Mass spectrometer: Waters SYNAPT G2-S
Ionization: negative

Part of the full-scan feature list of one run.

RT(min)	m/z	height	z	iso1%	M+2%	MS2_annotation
0.76	254.981	3.8e4	1	7	-	C6H7O9S-
0.76	175.025	8.2e3	-	-	-
0.76	232.883	6.7e3	-	-	-
0.76	260.873	3.9e3	-	-	-
0.76	119.035	2.7e3	-	-	-
0.76	101.024	2.4e3	-	-	-
0.85	191.020	7.8e5	1	5	1	Citric acid, C6H8O7 [M-H]-
0.85	111.009	4.2e5	1	4	-
0.85	167.021	1.4e5	-	-	-
0.85	173.009	4.7e4	1	7	-
0.85	129.019	3.8e4	1	6	-
0.85	205.035	8.6e3	-	-	-
0.85	125.024	7.5e3	-	-	-
0.85	147.030	6.7e3	-	-	-
0.85	194.927	4.9e3	-	-	-
0.85	113.024	3.0e3	-	-	-
0.85	189.981	2.7e3	-	-	-
0.85	203.997	2.3e3	-	-	-
0.85	174.041	1.8e3	-	-	-
0.91	216.909	3.9e4	-	-	-
0.91	190.966	3.3e3	-	-	-
0.91	338.087	3.1e3	-	-	-
0.91	194.960	3.0e3	-	-	-
0.91	209.057	2.4e3	-	-	-
0.91	243.062	2.2e3	-	-	-
0.99	405.027	2.4e4	-	-	-
0.99	310.968	1.8e4	1	9	-
0.99	435.957	4.9e3	-	-	-
0.99	347.945	4.4e3	1	10	-
0.99	524.978	3.6e3	-	-	-
0.99	348.923	2.9e3	-	-	-
0.99	363.880	2.7e3	-	-	-
0.99	341.898	2.5e3	-	-	-
0.99	457.938	2.2e3	-	-	-
1.04	227.997	8.3e4	1	9	4	C8H6NO5S-
1.04	332.950	1.1e4	-	-	-
1.04	427.009	6.7e3	-	-	-
1.04	148.040	4.4e3	-	-	-
1.04	448.991	2.9e3	-	-	-
1.04	452.899	2.8e3	-	-	-
1.04	354.933	1.8e3	-	-	-
1.10	128.035	5.9e3	-	-	-
1.10	195.033	3.9e3	-	-	-
1.10	365.134	2.0e3	-	-	-
1.10	387.017	1.9e3	-	-	-
1.10	220.975	1.8e3	-	-	-
1.18	222.991	2.1e4	-	-	-
1.18	218.996	1.7e4	1	11	-	C7H7O6S-
1.18	204.981	1.4e4	-	-	-
1.18	189.040	9.2e3	-	-	-
1.18	302.051	3.6e3	-	-	-
1.18	176.980	2.5e3	-	-	-
1.18	342.044	2.1e3	-	-	-
1.18	381.048	2.0e3	-	-	-
1.24	225.062	8.7e4	1	9	-
1.24	260.023	7.8e4	-	-	-
1.24	197.068	6.5e4	1	7	1
1.24	282.005	2.1e4	-	-	-
1.24	154.062	6.7e3	-	-	-
1.24	263.023	5.3e3	-	-	-
1.24	147.030	4.9e3	-	-	-
1.24	191.002	3.9e3	-	-	-
1.24	190.965	3.6e3	-	-	-
1.24	301.056	3.5e3	-	-	-
1.24	117.019	3.4e3	-	-	-
1.24	127.051	2.6e3	-	-	-
1.24	183.052	2.2e3	-	-	-
1.24	180.066	2.1e3	-	-	-
1.32	192.981	2.5e4	-	-	-
1.32	140.046	2.4e3	-	-	-
1.32	198.040	2.0e3	-	-	-
1.32	211.047	1.9e3	-	-	-
1.38	216.033	1.5e5	1	8	4	C8H10NO4S-
1.38	188.986	4.5e3	-	-	-
1.38	136.077	4.5e3	-	-	-
1.38	335.983	3.6e3	-	-	-
1.38	113.024	3.3e3	-	-	-
1.38	205.035	2.8e3	-	-	-
1.45	324.072	2.6e4	1	17	-
1.45	188.002	7.1e3	-	-	-
1.45	232.028	3.3e3	-	-	-
1.45	167.035	2.4e3	-	-	-
1.45	161.045	2.1e3	-	-	-
1.45	392.059	2.0e3	-	-	-
1.51	182.045	1.7e4	-	-	-
1.51	138.056	1.1e4	-	-	-
1.51	180.053	7.0e3	-	-	-
1.51	197.046	7.0e3	-	-	-
1.51	144.067	6.3e3	-	-	-
1.51	142.051	4.2e3	-	-	-
1.51	202.018	2.7e3	-	-	-
1.57	215.104	1.4e4	-	-	-
1.57	230.049	1.3e4	-	-	-
1.57	319.067	7.4e3	-	-	-
1.57	164.072	2.7e3	-	-	-
1.65	181.037	4.1e5	-	-	-
1.65	385.062	3.4e4	-	-	-	C12H10N8NaO6-
1.65	138.031	2.0e4	-	-	-
1.65	383.119	1.0e4	-	-	-
1.65	300.987	4.5e3	-	-	-
1.65	183.041	2.8e3	-	-	-
1.71	283.069	4.9e3	-	-	-
1.71	315.071	3.9e3	-	-	-
1.71	423.022	3.3e3	-	-	-
1.71	310.115	2.7e3	1	18	-
1.71	307.048	1.8e3	-	-	-
1.79	165.042	3.3e5	-	-	-	C6H5N4O2-
1.79	295.984	1.1e4	-	-	-
1.79	197.045	8.6e3	-	-	-
1.79	108.021	7.4e3	-	-	-
1.79	222.992	5.3e3	-	-	-
1.79	264.054	3.8e3	-	-	-
1.79	154.050	3.2e3	-	-	-
1.79	371.084	2.9e3	-	-	-
1.79	287.077	2.6e3	-	-	-
1.79	147.066	2.2e3	-	-	-
1.85	279.098	8.3e4	-	-	-	C13H15N2O5-
1.85	158.082	2.6e4	-	-	-
1.85	301.056	1.5e4	-	-	-
1.85	355.088	1.4e4	-	-	-
1.85	145.062	1.2e4	-	-	-
1.85	191.056	9.5e3	-	-	-
1.85	241.976	8.7e3	-	-	-
1.85	116.072	5.4e3	-	-	-
1.85	162.021	5.2e3	-	-	-
1.85	220.976	4.2e3	-	-	-
1.85	128.035	3.0e3	-	-	-
1.85	164.035	3.0e3	-	-	-
1.85	173.082	2.6e3	-	-	-
1.85	347.087	2.0e3	-	-	-
1.85	365.049	1.9e3	-	-	-
1.85	445.099	1.8e3	-	-	-
1.93	195.052	1.1e6	-	-	-	C7H7N4O3-
1.93	227.997	2.1e5	1	7	4	C8H6NO5S-
1.93	274.002	8.6e4	-	-	-	C9H8NO7S-
1.93	218.996	7.1e4	1	8	5	C7H7O6S-
1.93	303.071	6.8e4	-	-	-
1.93	137.024	2.4e4	-	-	-
1.93	365.017	2.1e4	-	-	-
1.93	148.040	2.0e4	-	-	-
1.93	232.976	1.9e4	-	-	-
1.93	249.007	9.2e3	-	-	-
1.93	357.081	7.8e3	1	23	-
1.93	377.144	6.3e3	-	-	-
1.93	127.040	4.4e3	-	-	-
1.93	139.040	4.1e3	-	-	-
1.93	407.028	4.1e3	-	-	-
1.93	275.999	3.9e3	-	-	-
1.93	124.040	3.8e3	-	-	-
1.93	246.008	3.7e3	-	-	-
1.93	277.002	3.7e3	-	-	-
1.93	124.016	2.5e3	-	-	-
1.93	260.023	2.0e3	-	-	-
1.99	324.071	3.4e5	-	-	-
1.99	246.991	9.5e4	1	9	-	C8H7O7S-
1.99	543.133	4.2e4	1	23	-
1.99	167.035	2.5e4	-	-	-
1.99	353.087	2.4e4	-	-	-
1.99	369.082	2.2e4	-	-	-
1.99	340.070	2.0e4	-	-	-
1.99	175.025	1.8e4	1	7	-
1.99	179.057	1.7e4	-	-	-
1.99	113.024	1.6e4	-	-	-
1.99	193.035	1.4e4	-	-	-
1.99	286.038	1.4e4	-	-	-
1.99	343.066	1.3e4	-	-	-
1.99	529.118	1.3e4	-	-	-
1.99	327.071	1.1e4	-	-	-
1.99	162.056	1.1e4	-	-	-
1.99	153.019	9.2e3	-	-	-
1.99	258.007	8.3e3	1	19	-
1.99	354.086	7.8e3	-	-	-
1.99	343.102	7.2e3	-	-	-
1.99	272.023	6.1e3	-	-	-
1.99	160.040	5.7e3	-	-	-
1.99	335.043	4.5e3	-	-	-
1.99	565.115	4.5e3	1	28	-
1.99	387.130	4.5e3	-	-	-
1.99	389.107	3.9e3	-	-	-
1.99	277.038	3.9e3	-	-	-
1.99	367.066	3.8e3	-	-	-
1.99	147.032	3.8e3	-	-	-
1.99	495.112	3.0e3	-	-	-
1.99	178.051	2.7e3	-	-	-
1.99	355.064	2.4e3	-	-	-
1.99	244.028	2.4e3	-	-	-
1.99	391.122	2.3e3	-	-	-
1.99	429.102	2.1e3	-	-	-
1.99	401.107	1.8e3	-	-	-
2.05	194.045	4.8e5	-	-	-
2.05	230.996	3.5e5	-	-	-
2.05	204.981	3.0e5	-	-	-
2.05	375.128	2.1e5	1	14	-
2.05	150.056	1.6e5	-	-	-
2.05	361.149	6.3e4	1	15	-
2.05	151.040	3.9e4	-	-	-
2.05	125.024	3.3e4	-	-	-
2.05	247.028	1.9e4	-	-	-
2.05	230.012	1.8e4	1	10	-
2.05	413.107	1.7e4	-	-	-
2.05	211.061	1.2e4	-	-	-
2.05	284.125	1.0e4	-	-	-
2.05	399.092	9.7e3	-	-	-
2.05	363.164	8.0e3	-	-	-
2.05	329.086	5.3e3	-	-	-
2.05	227.103	5.2e3	-	-	-
2.05	291.018	3.1e3	-	-	-
2.05	433.043	3.1e3	-	-	-
2.05	187.061	2.1e3	-	-	-
2.05	145.051	1.8e3	-	-	-
2.05	443.117	1.8e3	-	-	-
2.13	188.986	2.1e6	-	-	-	C6H5O5S-
2.13	109.029	2.8e5	-	-	-
2.13	121.030	1.2e5	-	-	-
2.13	303.017	8.4e4	-	-	-
2.13	371.097	6.9e4	1	16	-
2.13	305.033	5.5e4	-	-	-
2.13	223.061	5.5e4	-	-	-
2.13	317.033	3.4e4	-	-	-
2.13	447.058	1.4e4	-	-	-
2.13	393.079	1.1e4	-	-	-
2.13	285.061	9.4e3	-	-	-
2.13	119.050	5.3e3	-	-	-
2.13	347.098	2.6e3	-	-	-
2.13	453.101	2.5e3	-	-	-
2.13	261.088	2.3e3	-	-	-
2.19	273.007	1.5e6	-	-	-	C10H9O7S-
2.19	275.022	1.1e6	-	-	-	C10H11O7S-
2.19	261.007	8.8e5	1	8	4
2.19	193.050	3.8e5	-	-	-
2.19	258.991	1.6e5	1	8	-
2.19	367.103	6.5e4	-	-	-
2.19	181.050	4.8e4	-	-	-
2.19	179.035	4.5e4	-	-	-
2.19	134.037	4.5e4	-	-	-
2.19	135.045	3.0e4	-	-	-
2.19	133.029	2.2e4	-	-	-
2.19	149.061	1.6e4	-	-	-
2.19	163.040	8.2e3	-	-	-
2.19	333.028	6.7e3	-	-	-
2.19	341.086	5.9e3	-	-	-
2.19	137.061	5.5e3	-	-	-
2.19	199.097	4.6e3	-	-	-
2.19	317.087	3.7e3	-	-	-
2.19	289.002	3.2e3	-	-	-
2.19	153.056	2.6e3	-	-	-
2.19	209.045	2.4e3	-	-	-
2.19	291.053	1.9e3	-	-	-
2.27	245.012	7.0e5	-	-	-
2.27	203.002	4.7e5	1	6	-	C7H7O5S-
2.27	369.082	6.3e4	-	-	-
2.27	233.012	2.8e4	-	-	-
2.27	123.045	2.7e4	-	-	-
2.27	165.056	2.2e4	-	-	-
2.27	218.997	1.7e4	-	-	-
2.27	357.118	9.9e3	1	17	-
2.27	160.041	6.4e3	-	-	-
2.27	391.064	6.3e3	-	-	-
2.27	399.129	5.3e3	-	-	-
2.27	385.113	4.5e3	-	-	-
2.27	511.107	3.1e3	-	-	-
2.27	429.138	2.3e3	-	-	-
2.27	333.063	1.9e3	-	-	-
2.27	397.077	1.9e3	-	-	-
2.33	212.003	7.2e6	1	16	-	C8H6NO4S-
2.33	132.045	9.3e4	-	-	-
2.33	230.997	6.6e4	-	-	-	C8H7O6S-
2.33	242.997	4.0e4	-	-	-
2.41	263.104	6.4e5	-	-	-	Phenylacetylglutamine, C13H16N2O4 [M-H]-
2.41	145.062	1.6e5	-	-	-
2.41	179.054	1.4e5	-	-	-
2.41	250.072	7.8e4	-	-	-
2.41	215.002	6.4e4	-	-	-
2.41	401.181	3.2e4	-	-	-
2.41	289.039	2.7e4	-	-	-
2.41	311.077	1.4e4	-	-	-
2.41	217.108	1.3e4	-	-	-
2.41	403.160	4.3e3	-	-	-
2.41	341.033	3.0e3	-	-	-
2.41	209.082	2.5e3	-	-	-
2.41	443.191	2.1e3	-	-	-
2.41	355.103	2.0e3	-	-	-
2.41	445.206	1.9e3	-	-	-
2.41	261.134	1.8e3	-	-	-
2.47	367.103	2.7e5	1	16	-	3-O-Feruloylquinic acid, C17H20O9 [M-H]-
2.47	241.119	5.3e4	1	12	-
2.47	373.113	5.2e4	-	-	-
2.47	191.056	4.2e4	-	-	-
2.47	173.046	3.8e4	-	-	-
2.47	399.165	1.7e4	-	-	-
2.47	525.124	1.7e4	1	23	8
2.47	395.095	1.2e4	-	-	-
2.47	359.134	1.0e4	-	-	-
2.47	287.023	9.4e3	-	-	-
2.47	153.019	9.0e3	-	-	-
2.47	371.134	6.9e3	-	-	-
2.47	379.065	3.0e3	-	-	-
2.47	285.007	2.8e3	-	-	-
2.47	219.065	2.3e3	-	-	-
2.47	153.092	2.3e3	-	-	-
2.47	369.028	2.3e3	-	-	-
2.47	425.107	2.2e3	-	-	-
2.47	213.076	1.9e3	-	-	-
2.53	230.013	1.4e5	-	-	-	C8H8NO5S-
2.53	415.033	3.8e4	1	15	-	C14H16NaO11S-
2.53	150.056	1.8e4	-	-	-
2.53	259.119	1.3e4	-	-	-
2.53	217.017	1.0e4	-	-	-
2.53	331.049	7.6e3	-	-	-
2.53	215.129	4.2e3	-	-	-
2.53	131.037	3.8e3	-	-	-
2.53	335.076	3.1e3	-	-	-
2.53	281.101	3.0e3	-	-	-
2.53	305.106	3.0e3	-	-	-
2.53	411.092	2.7e3	-	-	-
2.53	325.039	2.6e3	-	-	-
2.53	331.013	1.9e3	-	-	-
2.61	193.035	3.0e4	-	-	-
2.61	257.012	1.0e4	-	-	-
2.61	299.076	8.8e3	-	-	-
2.61	389.085	8.6e3	-	-	-
2.61	343.139	8.6e3	-	-	-
2.61	403.196	6.5e3	-	-	-
2.61	215.092	6.3e3	-	-	-
2.61	439.123	5.4e3	-	-	-
2.61	455.152	3.4e3	-	-	-
2.67	201.113	2.7e4	-	-	-	C10H17O4-
2.67	387.165	2.1e4	-	-	-
2.67	379.103	1.8e4	-	-	-
2.67	341.123	1.0e4	-	-	-
2.67	259.028	9.8e3	-	-	-
2.67	347.134	5.2e3	-	-	-
2.67	130.087	5.1e3	-	-	-
2.67	164.072	5.0e3	-	-	-
2.67	447.222	2.4e3	-	-	-
2.67	413.143	2.2e3	-	-	-
2.67	225.113	2.1e3	-	-	-
2.67	453.139	2.1e3	-	-	-
2.75	203.002	1.7e5	-	-	-	C7H7O5S-
2.75	350.087	6.5e4	-	-	-
2.75	123.045	1.9e4	-	-	-
2.75	345.155	1.8e4	-	-	-
2.75	239.090	1.2e4	-	-	-
2.75	415.160	9.2e3	-	-	-
2.75	418.074	6.3e3	-	-	-
2.75	313.165	2.8e3	-	-	-
2.75	183.066	2.6e3	-	-	-
2.75	409.112	2.4e3	-	-	-
2.75	421.170	2.2e3	-	-	-
2.75	315.017	2.0e3	-	-	-
2.75	349.149	1.9e3	-	-	-
2.81	427.196	1.1e5	1	19	-
2.81	399.165	1.6e4	1	22	-
2.81	243.124	1.2e4	1	14	-	C12H19O5-
2.81	245.012	1.0e4	-	-	-
2.81	495.183	9.0e3	1	26	-
2.81	151.040	8.5e3	-	-	-
2.81	429.209	7.3e3	1	24	-
2.81	177.056	6.2e3	-	-	-
2.81	329.033	5.0e3	-	-	-
2.81	265.105	4.0e3	-	-	-
2.81	241.108	2.3e3	-	-	-
2.81	467.152	2.1e3	-	-	-
2.81	235.060	2.1e3	-	-	-
2.89	187.007	5.4e6	-	-	-
2.89	107.050	4.2e5	-	-	-
2.89	173.082	1.4e4	-	-	-
2.89	489.211	1.4e4	-	-	-
2.89	527.248	6.6e3	-	-	-
2.89	266.103	2.0e3	-	-	-
2.95	495.222	1.1e5	1	23	-
2.95	195.066	9.6e4	-	-	-	C10H11O4-
2.95	273.007	4.2e4	-	-	-	C10H9O7S-
2.95	557.258	8.7e3	-	-	-
2.95	225.076	5.7e3	-	-	-
2.95	397.148	2.9e3	-	-	-
2.95	345.118	2.3e3	-	-	-
3.00	203.002	1.3e5	-	-	-	C7H7O5S-
3.00	123.045	1.7e4	-	-	-	C7H7O2-
3.00	373.113	1.5e4	-	-	-
3.00	395.095	8.1e3	-	-	-
3.00	218.997	4.2e3	-	-	-
3.00	227.129	3.2e3	-	-	-
3.00	183.102	1.9e3	-	-	-
3.00	557.058	1.9e3	-	-	-
3.08	165.056	1.6e4	-	-	-
3.08	175.025	1.5e4	-	-	-
3.08	397.110	9.4e3	-	-	-
3.08	255.134	9.1e3	-	-	-
3.08	383.097	9.1e3	-	-	-
3.08	119.050	3.4e3	-	-	-
3.08	287.149	3.3e3	-	-	-
3.08	237.075	3.2e3	-	-	-
3.08	519.149	2.9e3	-	-	-
3.08	331.121	2.9e3	-	-	-
3.08	447.221	2.6e3	-	-	-
3.08	171.102	2.0e3	-	-	-
3.08	221.080	2.0e3	-	-	-
3.14	333.058	5.4e4	-	-	-	C14H14NaO8-
3.14	427.196	3.1e4	1	23	-
